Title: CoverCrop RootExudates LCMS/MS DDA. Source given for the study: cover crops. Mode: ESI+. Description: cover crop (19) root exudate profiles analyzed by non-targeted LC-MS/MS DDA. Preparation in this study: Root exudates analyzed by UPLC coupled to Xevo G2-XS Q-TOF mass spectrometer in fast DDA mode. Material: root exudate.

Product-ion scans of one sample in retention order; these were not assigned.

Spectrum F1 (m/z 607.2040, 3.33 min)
183.0713 49
193.0396 44
213.1044 41
282.0793 42
315.1075 52
326.0012 73
329.1679 100
334.2436 37
445.2709 39
452.2906 51
508.2091 62
547.2867 46
561.0333 38
563.3615 44
574.6816 49
584.6935 55
586.5662 59
590.1285 51

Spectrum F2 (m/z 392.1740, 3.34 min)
96.0450 42
130.0704 57
153.1025 42
155.1153 48
207.1121 60
228.0658 73
247.8852 47
249.0734 43
249.1334 65
249.1482 58
272.1672 75
292.0613 55
294.0982 42
299.0741 60
310.9770 57
333.1118 60
335.1039 45
349.1893 100

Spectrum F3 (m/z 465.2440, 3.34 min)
136.0768 37
152.0918 39
203.1464 53
213.0961 49
303.0650 56
303.1360 100
318.8202 45
360.0789 50
378.1926 39
383.9608 37
393.0976 32
393.2372 52
394.2303 51
405.1646 36
447.1368 36
447.2711 59
448.2361 33
448.2612 35

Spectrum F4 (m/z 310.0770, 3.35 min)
108.0516 8
135.0828 8
144.0924 12
149.0994 9
153.0603 8
167.1528 9
179.0765 8
207.0661 8
212.1696 8
223.1262 9
228.9657 14
234.0934 100
234.1058 14
235.1031 11
264.1677 14
264.1767 16
275.0359 9
275.1248 10

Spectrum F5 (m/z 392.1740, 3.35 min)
111.0885 55
129.0668 45
136.0752 41
141.9757 68
143.9965 41
168.1060 41
173.0764 54
183.1128 54
233.0783 100
261.9957 42
277.1053 51
278.1314 47
293.1232 59
300.1088 39
310.1470 42
335.1000 78
375.1852 62
392.1771 87

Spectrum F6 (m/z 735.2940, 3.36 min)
136.0421 72
194.0924 79
208.1460 64
263.0440 72
289.0949 67
325.1126 67
339.1058 72
407.0810 64
504.0921 64
531.1290 64
563.2017 100
573.1537 92
585.1496 64
609.0228 92
623.0645 67
648.1215 67
718.1949 95
718.2924 92

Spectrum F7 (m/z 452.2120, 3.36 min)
120.0825 62
135.0795 71
211.1025 71
219.0650 90
223.1599 52
274.0734 66
290.1541 67
299.0683 64
310.0753 66
321.9107 52
339.1570 86
349.1747 71
352.2257 72
362.0980 86
370.9933 76
393.2194 100
434.2264 71
435.2565 66

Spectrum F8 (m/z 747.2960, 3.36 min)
119.0883 3
130.1054 4
190.0575 6
272.0712 12
287.0589 7
297.2546 4
345.0887 6
410.0433 4
460.1747 4
473.9771 4
500.2280 4
519.1937 4
534.9552 4
627.9574 3
711.4095 4
723.6757 4
738.7474 4
747.3069 100

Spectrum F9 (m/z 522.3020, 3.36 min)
97.0354 25
120.0839 15
127.0761 18
207.0729 18
215.1462 20
244.9971 17
267.1003 32
278.0743 19
303.1725 18
347.1748 31
353.0719 17
407.2432 16
419.1446 17
422.6815 19
436.2031 21
474.5456 21
504.2420 20
522.3095 100

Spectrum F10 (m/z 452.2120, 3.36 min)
81.0339 35
124.0969 53
132.0416 42
178.1199 36
203.1491 85
247.0969 48
257.0712 48
267.1749 51
303.1753 74
307.1563 43
332.9854 38
352.2371 42
356.2463 49
363.0273 37
364.0559 41
395.0413 100
408.2752 42
452.2071 97

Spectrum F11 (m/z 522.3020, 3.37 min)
86.0999 56
177.0921 46
187.0413 52
213.1004 84
234.1103 46
237.0975 54
308.1326 92
312.0992 85
350.1966 46
357.2079 57
378.1400 49
404.0659 54
478.2293 46
478.2945 49
479.3035 72
485.4487 48
487.1619 46
504.2701 100

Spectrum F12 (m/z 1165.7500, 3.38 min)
459.1524 41
659.3394 31
1024.0660 25
1067.6943 22
1070.4165 22
1075.4802 20
1096.3705 29
1105.6926 24
1106.0386 36
1143.7849 29
1151.0673 24
1159.3788 29
1160.0653 71
1160.1069 47
1160.3821 73
1160.7130 48
1161.0637 100
1165.7642 65

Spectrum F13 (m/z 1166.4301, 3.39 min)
997.2622 25
1015.2227 17
1025.8307 16
1099.7457 30
1105.6842 18
1106.3456 27
1107.0695 33
1150.7316 21
1151.0491 18
1155.0610 21
1157.0602 16
1160.0587 74
1160.0946 27
1160.3905 100
1161.0522 37
1161.0824 31
1161.3822 17
1162.0657 20

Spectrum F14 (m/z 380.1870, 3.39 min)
121.0462 6
121.0960 3
167.0882 5
172.0572 3
188.0887 4
214.1262 3
235.0712 4
257.1456 3
266.1845 100
273.1689 5
275.0847 3
277.1740 6
297.1108 5
299.1632 4
306.0174 3
317.2496 3
322.1394 6
322.1626 4

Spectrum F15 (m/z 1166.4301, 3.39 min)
1090.6912 22
1106.0222 46
1106.0592 24
1106.3605 38
1106.7107 36
1107.0563 15
1140.4249 21
1151.0461 17
1154.7137 40
1156.7284 27
1157.0555 18
1157.4073 16
1160.0599 93
1160.3877 100
1160.7174 61
1160.7490 36
1161.0570 43
1161.3977 70

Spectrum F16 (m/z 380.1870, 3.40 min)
91.0491 4
113.0792 4
220.1067 3
257.1514 3
262.1852 3
266.1856 100
267.1911 8
276.0881 3
283.1029 4
321.1424 4
337.1633 6
349.0768 4
363.0893 4
363.1964 5

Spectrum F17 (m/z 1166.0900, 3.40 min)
1097.0482 12
1100.3715 17
1105.3636 12
1105.7126 27
1106.0426 11
1106.3669 18
1106.7144 17
1151.0737 10
1154.3877 12
1157.0732 13
1159.7025 15
1160.0586 85
1160.3928 100
1160.7260 76
1161.0425 32
1161.0813 22
1161.3859 15
1161.7219 12

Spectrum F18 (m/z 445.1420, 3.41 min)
177.0673 11
282.0560 14
285.1004 10
295.0633 22
295.0715 11
296.0733 11
298.1493 12
301.1330 28
325.0702 17
336.0843 12
343.1232 12
343.1392 15
347.0996 45
367.1601 10
383.1693 100
385.1515 77
403.7063 11
410.0797 14

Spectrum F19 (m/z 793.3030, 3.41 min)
120.0887 2
215.0708 3
227.1488 3
229.1411 2
283.0472 3
297.7520 2
298.1809 4
378.0620 2
391.2357 3
394.1636 2
583.5588 3
614.2164 2
681.3691 3
733.1909 3
749.1765 3
775.3110 13
776.3019 5
793.3127 100

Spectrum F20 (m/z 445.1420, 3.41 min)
136.0750 15
235.1163 12
283.0571 12
285.0947 14
287.0835 28
295.0628 100
296.0785 17
301.1227 18
320.1494 16
325.0720 27
347.0922 21
347.1066 62
348.1031 12
349.0742 21
383.1707 90
385.1541 33
413.1105 13
427.1565 23

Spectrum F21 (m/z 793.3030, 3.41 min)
127.0353 2
299.0706 2
417.0306 2
547.9767 2
569.1609 4
597.1033 2
615.5306 3
669.3530 2
677.5955 2
732.3285 2
775.1479 2
775.3126 17
776.2930 9
777.3119 2
778.2431 3
784.7415 2
786.9760 2
793.3097 100

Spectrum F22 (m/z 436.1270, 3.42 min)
155.0240 40
163.0772 34
173.0152 37
186.1069 57
200.0513 58
227.0565 51
252.1873 77
271.0540 53
278.0726 55
285.0830 59
285.1245 60
293.1445 44
304.1267 46
307.0749 45
356.1885 100
357.1837 38
393.1768 46
418.1976 44

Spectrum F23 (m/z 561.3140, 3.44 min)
111.0544 64
127.0437 61
129.1073 46
146.0607 61
175.0318 42
246.0507 68
259.1325 42
328.1584 51
335.1711 46
382.2269 76
392.2411 57
406.1760 61
424.1695 78
428.0852 42
455.0590 46
517.2433 100
548.5982 53
552.3348 50

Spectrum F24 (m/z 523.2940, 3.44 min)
101.0576 41
127.0298 46
148.0954 39
179.0770 52
187.0257 42
189.0943 100
215.1407 63
219.0796 51
227.0292 70
229.0776 45
263.0732 48
278.1163 69
295.0566 39
299.0316 51
312.0432 41
355.1091 55
409.1304 41
416.1015 49

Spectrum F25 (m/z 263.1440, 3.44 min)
56.0541 15
95.0610 100
96.0730 8
111.0611 12
115.0617 16
131.0447 8
133.9930 12
135.0912 22
135.9184 9
159.0942 18
161.1177 14
163.0878 14
165.1072 13
177.0661 12
195.0233 26
203.1539 10
230.0685 9
234.9853 11

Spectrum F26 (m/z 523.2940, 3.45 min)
126.1236 6
130.0435 6
178.0786 9
204.0904 6
206.1357 13
213.1311 6
220.0897 6
232.0695 7
325.1633 12
346.1386 7
375.1107 6
435.2336 6
436.0490 9
437.1513 8
464.9335 7
506.1697 8
507.2386 9
523.3011 100

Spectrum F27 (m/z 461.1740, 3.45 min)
127.0707 31
150.1002 18
162.0698 23
178.1353 31
183.1137 21
215.1517 29
275.1489 24
299.2070 21
308.2030 17
317.0831 21
319.2210 17
329.1773 49
333.0817 100
334.0722 18
339.2079 26
357.1879 37
369.2659 25
384.0770 22

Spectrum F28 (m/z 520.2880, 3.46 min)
151.0500 17
177.1239 25
183.1551 17
195.1176 28
213.1239 47
213.1354 27
213.9965 17
236.0971 18
244.1004 38
286.1177 21
310.1748 100
310.1857 24
348.0797 22
359.1786 18
405.2647 37
407.2210 31
410.1544 21
447.1908 21

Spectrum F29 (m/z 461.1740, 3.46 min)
127.0720 16
141.1099 15
181.0678 19
196.1311 18
231.1570 17
247.1100 36
251.0882 22
252.1279 20
271.0613 17
312.1180 17
314.0924 21
329.1534 34
333.0809 100
335.0256 18
356.1016 31
362.1721 14
421.1921 17
443.2702 23

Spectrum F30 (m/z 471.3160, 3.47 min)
99.0494 34
100.1107 43
100.1271 58
209.1681 100
220.1456 44
226.1960 36
227.0646 63
235.9876 62
265.0541 53
284.0552 48
299.2007 48
305.0853 55
312.1296 51
322.2447 92
419.1895 83
428.1561 36
453.3576 44
454.2712 44

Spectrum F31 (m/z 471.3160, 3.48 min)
102.0602 39
109.1095 48
133.0755 56
140.1048 39
173.0984 75
198.0614 54
205.9980 83
219.9814 57
226.1981 62
249.9928 57
271.1121 39
275.0478 57
296.1800 61
355.2000 40
365.1656 40
453.1762 65
453.3385 100
454.3277 45

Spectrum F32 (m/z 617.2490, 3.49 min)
112.1100 36
204.1016 34
247.0646 59
253.1074 40
305.0397 40
323.0548 33
384.0831 39
407.2163 38
411.1605 38
443.5105 32
444.9550 44
455.1034 34
519.1851 32
555.2842 100
556.2472 33
586.1741 44
599.2737 62
599.2911 55

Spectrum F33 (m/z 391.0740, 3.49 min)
165.0586 39
179.0701 64
180.0813 32
194.0875 31
211.0915 38
254.0637 28
269.0824 36
271.0334 66
279.1145 77
281.0324 100
285.1697 39
292.1328 32
325.1257 32
333.1436 30
333.1550 71
356.0356 32
372.2217 28
374.1281 32

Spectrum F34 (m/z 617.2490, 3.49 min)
97.1051 32
109.0465 33
141.1025 30
196.9999 22
226.1286 36
245.1347 27
257.1317 25
315.0510 22
325.1078 26
371.1387 34
372.1482 31
407.2433 23
448.0883 25
514.0793 25
574.1863 34
599.2880 100
600.2825 35
608.6168 25

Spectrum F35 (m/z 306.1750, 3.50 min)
58.0648 16
105.0654 36
105.0743 39
133.0693 59
135.0843 17
151.0825 18
168.0816 23
172.1350 47
179.9911 17
189.0661 22
224.0913 17
228.1142 21
243.0160 16
243.0846 21
250.0877 16
260.2127 22
266.0946 19
278.0855 100

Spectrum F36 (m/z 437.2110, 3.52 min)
120.0534 41
203.0601 45
210.1249 58
214.1292 48
215.1035 100
223.1335 47
248.0819 42
251.1488 55
252.0820 84
256.1130 45
258.0923 45
259.0710 79
293.1096 47
308.1953 47
317.2172 42
379.1320 64
394.2386 49
420.1946 67

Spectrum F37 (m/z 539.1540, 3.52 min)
116.0740 48
184.0812 93
206.0596 57
214.1282 48
223.0527 78
230.1273 62
240.1016 64
287.2152 100
309.0826 88
309.1274 64
369.0417 78
378.1524 72
393.1516 47
415.3263 52
416.2873 66
450.1416 48
452.9979 85
481.0351 62

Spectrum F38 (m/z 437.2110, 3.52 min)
87.1024 46
97.1060 55
116.0761 41
133.1044 51
151.0763 46
195.0809 34
207.0961 41
209.0770 40
265.0027 38
271.0503 35
292.1693 37
294.1863 32
304.2114 46
317.2350 57
343.1174 46
354.2521 100
367.2375 38
391.1762 42

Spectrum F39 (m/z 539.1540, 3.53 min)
121.0648 48
129.0590 43
187.0793 45
192.1462 43
205.0671 48
205.1693 43
228.0728 65
348.1341 51
358.8069 69
364.2079 58
389.1720 51
390.0730 46
418.0170 58
431.0904 45
445.1229 55
459.0473 55
469.1980 51
539.1528 100

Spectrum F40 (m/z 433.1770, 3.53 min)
125.1019 81
191.0318 42
199.0727 44
205.0241 80
206.9920 41
224.0176 41
228.1387 42
265.1481 92
283.2153 47
299.0891 81
343.0700 100
351.9383 48
359.0492 47
366.1804 63
388.9308 59
393.2068 48
416.2891 47
417.1033 47

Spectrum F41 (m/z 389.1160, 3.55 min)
105.0352 100
123.0459 5
133.0799 5
141.0166 8
143.0685 4
162.1126 4
179.0721 43
188.1546 5
209.1447 5
211.0939 6
256.0973 4
261.0324 15
265.9945 4
293.0461 5
301.1877 4
325.0802 5
332.9741 4
371.2002 5

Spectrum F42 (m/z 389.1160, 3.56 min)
81.0425 7
100.1079 3
105.0337 100
123.0469 10
133.0871 9
139.0350 3
141.0199 6
149.0212 3
159.0328 5
179.0684 27
179.0802 16
197.0862 3
209.0745 4
306.8936 3
344.1150 3
372.1511 4
372.2064 4
372.2308 4

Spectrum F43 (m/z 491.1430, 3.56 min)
166.0896 20
185.0387 40
185.0478 44
266.0812 36
278.1199 17
311.2007 23
329.0885 48
329.1044 17
344.0912 17
347.0954 100
401.0094 15
417.1615 17
423.7015 19
429.1784 18
430.1713 19
445.1683 48
445.1871 43
473.1686 20

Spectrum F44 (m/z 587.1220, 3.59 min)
137.0620 100
146.0214 47
169.1107 62
215.1369 56
227.0419 74
276.0259 67
346.1284 48
354.0185 47
357.0726 55
379.1301 92
425.1387 50
461.0909 89
467.0847 79
473.6797 71
527.1243 53
544.2474 50
569.1156 98
569.1384 53

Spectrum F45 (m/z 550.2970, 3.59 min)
97.0662 49
176.0658 63
218.0426 56
247.0271 72
281.1548 82
293.1163 75
301.0341 56
305.1155 67
339.0634 100
348.1683 61
388.1812 88
393.2621 88
406.2308 67
430.4376 49
439.1015 49
448.1827 65
478.2667 56
505.2894 53

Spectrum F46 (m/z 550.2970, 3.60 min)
136.0655 100
197.1256 43
200.1943 37
201.0593 83
260.7496 48
307.1233 54
339.0561 55
357.0562 53
359.2095 48
375.2074 49
377.1173 63
385.0513 48
398.1846 70
400.1360 41
405.2580 63
422.2724 36
430.1162 65
506.2498 46

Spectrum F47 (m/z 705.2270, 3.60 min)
188.0952 2
322.0289 2
371.1200 3
372.6623 3
419.2244 3
438.1282 2
501.1796 3
512.1765 3
515.1597 2
522.2801 3
541.6175 3
574.3043 4
631.2827 3
637.1174 3
687.2028 2
688.7877 4
697.7606 2
705.2345 100

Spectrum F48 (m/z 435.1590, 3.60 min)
139.0884 57
145.0501 40
163.0695 45
193.0560 41
205.0457 62
209.0112 56
231.1256 43
238.0488 46
257.0945 55
259.1560 66
260.1017 77
271.0472 41
294.1533 66
302.1002 40
417.1480 43
417.2355 46
418.1845 43
435.1557 100

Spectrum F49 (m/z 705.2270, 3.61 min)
195.1139 4
373.2093 3
399.0909 3
437.1810 3
455.0386 3
466.0961 3
480.1985 3
495.1160 2
504.3030 8
552.1808 3
557.3012 3
567.2916 7
572.2135 4
608.2521 6
609.2026 3
679.2863 3
695.2540 3
705.2371 100

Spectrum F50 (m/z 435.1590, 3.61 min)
100.0691 11
147.0415 10
160.0575 10
172.0260 17
177.0578 16
205.0546 11
206.1308 11
223.1605 18
245.0554 11
261.0989 26
270.1549 12
291.0692 12
344.2219 12
377.0909 31
389.1721 16
394.2267 17
401.0786 14
435.1531 100

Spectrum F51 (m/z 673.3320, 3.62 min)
84.0857 51
196.1335 100
229.1583 71
251.1449 49
275.0919 75
309.1592 74
326.0500 43
339.2077 64
356.0877 92
356.1162 55
370.6730 63
386.0513 46
411.2357 41
471.2176 75
516.2642 51
542.6183 46
613.1641 43
662.9171 55

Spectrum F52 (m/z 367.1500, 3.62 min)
145.0967 6
163.1142 6
181.0072 13
186.0874 7
189.0519 9
206.0595 7
233.0667 14
233.0744 6
246.0294 7
249.1493 7
256.1668 17
257.1235 14
267.1696 100
267.1863 33
277.1103 6
280.0852 7
289.0525 8
308.9507 8

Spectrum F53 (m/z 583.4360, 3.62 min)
86.0994 87
188.0947 81
217.0518 50
295.0817 71
305.1050 49
307.1817 70
354.2457 50
358.1224 47
370.1597 63
372.1687 66
397.0880 46
398.0727 46
424.9166 76
479.1429 64
524.1002 51
549.0743 50
549.1371 59
566.4464 100

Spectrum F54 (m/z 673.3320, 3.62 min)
156.1059 49
178.1207 59
195.0747 43
214.1391 43
259.0451 32
276.1192 34
277.1836 37
300.1582 41
355.1330 41
370.2256 38
433.0967 46
456.1517 61
467.1816 56
545.1668 41
601.5720 100
603.1533 82
638.2720 71
652.7762 44

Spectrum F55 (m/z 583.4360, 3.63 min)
114.0913 45
127.0857 41
140.0699 42
144.0880 48
196.0768 41
271.1705 51
372.0731 38
424.2949 49
431.7538 53
442.6509 41
467.3181 57
468.3486 100
471.4050 34
482.1595 35
488.7458 57
544.3384 48
545.1611 38
566.1265 61

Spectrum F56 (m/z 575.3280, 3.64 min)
120.0805 51
125.0619 41
133.0659 58
139.0415 41
205.0083 37
259.1131 37
301.1747 78
318.7352 45
324.1701 70
331.0768 39
378.1225 45
456.0956 38
471.1377 71
477.1269 70
481.2933 47
499.1329 100
550.2994 37
562.2955 37

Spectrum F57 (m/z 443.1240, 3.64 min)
111.0416 9
147.0775 10
155.0541 10
177.0547 10
181.0547 14
188.0797 12
204.1079 9
219.0304 11
228.1609 11
229.1474 16
260.0878 11
265.1656 17
279.1353 13
287.1772 12
360.0520 14
372.2217 10
385.1413 100
385.1640 15

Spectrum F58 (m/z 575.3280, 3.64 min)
125.0794 22
141.0689 20
175.0562 22
211.0679 19
241.0825 27
271.1726 34
329.0788 22
334.3912 20
421.1574 18
445.2581 58
447.2539 23
457.0261 43
471.1228 48
491.7762 27
504.2458 30
523.2600 24
557.2206 23
575.3227 100

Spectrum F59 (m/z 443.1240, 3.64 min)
131.1311 13
140.0818 9
187.1160 8
199.0943 9
201.0704 9
214.1564 9
235.0956 9
236.0712 11
243.1024 12
257.1039 13
267.1316 8
269.0886 14
297.1094 12
298.0022 9
328.2023 8
351.1036 9
385.1448 100
403.1869 14

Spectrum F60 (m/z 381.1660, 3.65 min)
78.0383 42
113.9787 38
121.0995 43
160.0526 42
200.0792 62
205.0951 43
220.1431 100
222.0401 43
223.0984 41
237.1297 44
247.1149 57
282.1320 38
308.0803 44
310.1115 67
321.1488 69
340.1502 37
363.1504 43
364.2047 100

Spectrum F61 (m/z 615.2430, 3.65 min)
102.0572 76
171.0254 66
181.0808 82
194.0592 100
269.1127 54
294.1456 54
300.0442 82
310.1549 77
339.1519 64
359.1211 64
424.7262 70
445.1061 89
449.1663 54
485.1344 85
509.2747 66
548.1630 72
567.1113 56
571.1375 72

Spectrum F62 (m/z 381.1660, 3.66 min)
150.1002 54
175.0941 65
177.0351 41
184.1070 51
227.1378 41
234.0312 43
248.1321 55
249.0811 50
251.0878 100
254.0523 60
261.0318 48
263.0916 43
264.1295 43
265.1056 61
267.1836 52
313.1345 48
345.0937 55
364.1812 51

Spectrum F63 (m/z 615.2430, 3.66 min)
131.0590 41
141.0900 45
162.0179 39
176.0988 35
190.0631 44
254.1387 36
259.0631 43
323.0902 100
372.1573 32
384.7291 41
453.0696 32
483.8645 32
483.9910 36
527.2313 35
538.1369 38
557.7002 36
571.2394 34
604.6127 44

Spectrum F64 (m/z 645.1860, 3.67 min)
236.0971 67
241.0407 53
261.0994 95
281.9948 69
342.0789 47
342.1560 53
354.0618 100
400.2311 45
403.2077 58
435.5013 45
451.1742 78
470.6944 64
513.5635 69
527.1071 64
580.2783 73
604.1504 64
627.4386 49
627.9643 55

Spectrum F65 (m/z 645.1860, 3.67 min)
105.0643 33
129.0758 57
177.0607 47
232.1097 61
248.0928 30
258.2180 33
275.0772 100
313.1424 43
355.1164 30
395.0938 34
455.1484 62
469.2023 30
515.0591 30
545.0581 32
558.1033 33
575.2397 43
583.2268 31
589.2580 41

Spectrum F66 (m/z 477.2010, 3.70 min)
62.9986 58
84.0435 70
137.0628 58
156.0807 58
210.1485 75
237.1099 54
247.0643 65
263.1191 68
287.0380 100
318.0884 67
338.9813 96
349.6931 75
356.1315 70
364.2029 61
365.1569 58
380.1974 65
389.6836 84
459.2809 68

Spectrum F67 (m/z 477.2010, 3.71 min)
86.0922 40
116.0703 36
144.0683 38
217.0803 44
222.0986 48
251.1494 69
259.0402 43
283.1252 36
287.0518 45
299.1058 45
316.1172 58
317.1274 40
382.1072 48
398.1570 48
413.1405 39
414.1359 52
418.1124 100
442.2646 36

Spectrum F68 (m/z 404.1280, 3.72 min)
91.0530 29
91.0614 10
137.0565 8
137.0649 8
145.0291 7
173.1461 10
193.0397 7
193.0881 100
194.0914 11
211.0989 9
219.1302 6
221.0646 8
231.0814 7
337.2135 8
347.1536 7
363.1730 6
363.2314 8
368.1556 7

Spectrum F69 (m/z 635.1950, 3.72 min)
215.1351 16
223.0756 28
261.1318 15
273.0995 14
289.0120 16
377.1870 16
412.0841 19
441.4989 15
446.0934 21
477.7564 100
543.3323 14
576.7501 16
592.6843 21
598.7864 27
615.3708 21
617.3960 30
619.1360 25
635.1982 21

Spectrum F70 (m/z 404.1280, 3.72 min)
91.0555 100
92.0580 10
97.0680 5
109.0663 5
141.0164 8
142.1192 7
189.0327 6
193.0783 5
193.0903 36
211.1009 7
249.0693 9
298.1186 7
310.1044 5
341.0779 13
347.1629 8
363.0872 6
364.0845 9
387.1936 8

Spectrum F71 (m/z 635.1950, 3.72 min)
81.0401 49
127.0780 64
133.0511 56
180.0736 90
250.1483 56
276.1390 49
311.1659 92
337.0324 69
357.1810 49
367.2243 49
382.1414 73
473.2246 53
474.1480 76
480.2959 58
506.3225 61
573.2665 100
614.8442 54
617.3339 100

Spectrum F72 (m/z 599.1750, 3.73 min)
85.0350 64
200.0315 46
204.1055 56
257.0715 50
274.1309 60
296.1654 63
309.0908 51
368.0961 91
425.1550 67
427.0635 64
478.1560 64
491.0041 50
493.7180 100
538.1860 56
560.1080 59
570.2043 60
581.2223 63
582.4276 61

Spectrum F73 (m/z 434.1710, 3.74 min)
97.0286 62
116.1124 33
127.0491 35
167.0097 33
193.0538 68
195.0864 37
215.9777 53
219.1167 38
222.1591 43
228.1064 37
285.1087 30
292.7546 80
326.1174 100
327.0078 37
377.1780 41
378.2461 35
394.0881 31
417.2905 37

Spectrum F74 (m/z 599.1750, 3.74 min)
213.0048 56
232.1020 64
241.0623 64
302.0710 49
304.1465 44
304.1711 44
319.1579 92
323.0980 88
328.0772 47
342.0640 68
346.1826 61
414.0862 49
466.0378 100
542.2949 46
553.1509 63
556.1606 53
572.1857 46
588.1595 73
